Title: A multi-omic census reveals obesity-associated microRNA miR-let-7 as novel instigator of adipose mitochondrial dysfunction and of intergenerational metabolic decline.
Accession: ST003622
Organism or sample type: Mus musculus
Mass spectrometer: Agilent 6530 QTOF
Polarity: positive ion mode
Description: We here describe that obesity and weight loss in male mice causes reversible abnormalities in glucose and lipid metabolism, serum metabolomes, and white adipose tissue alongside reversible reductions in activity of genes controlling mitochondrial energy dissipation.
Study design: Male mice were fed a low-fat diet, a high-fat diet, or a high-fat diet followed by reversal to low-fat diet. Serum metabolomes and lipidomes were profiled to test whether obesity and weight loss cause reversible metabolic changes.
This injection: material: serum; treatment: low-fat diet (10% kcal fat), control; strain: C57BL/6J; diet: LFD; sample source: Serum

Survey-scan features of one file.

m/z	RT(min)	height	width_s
185.039	1.92	1.0e3	5
69.034	1.92	1.0e3	4
142.960	1.92	8.0e2	4
203.975	1.92	7.8e2	4
42.034	1.92	7.3e2	5
113.965	1.92	2.1e3	5
43.019	1.92	1.4e3	3
188.050	1.92	1.3e3	4
231.073	1.92	1.1e3	3
184.029	1.92	1.0e3	4
164.991	1.92	1.0e3	2
60.046	1.92	8.8e2	3
237.089	1.92	7.8e2	2
194.120	1.92	6.8e2	6
275.048	1.93	2.1e3	3
224.131	1.93	1.0e3	3
133.927	1.93	7.3e2	3
61.039	1.93	1.5e3	5
285.002	1.93	8.1e2	3
130.086	1.93	8.1e2	3
200.091	1.94	1.6e3	2
130.045	1.94	1.2e3	2
167.011	1.94	1.1e3	2
174.956	1.94	8.3e2	3
219.038	1.94	7.3e2	3
198.075	1.95	2.5e3	2
203.009	1.95	1.4e3	2
216.047	1.95	1.3e3	4
135.002	1.95	8.9e2	3
455.088	1.95	7.0e2	3
158.962	1.95	1.8e3	9
158.081	1.95	1.6e3	2
419.314	1.95	9.2e2	6
176.066	1.97	4.0e3	3
216.057	1.97	1.2e3	5
104.108	1.97	8.9e2	7
366.132	1.97	8.8e2	4
134.198	1.97	8.2e2	2
342.166	1.97	7.0e2	3
154.083	1.98	4.1e3	4
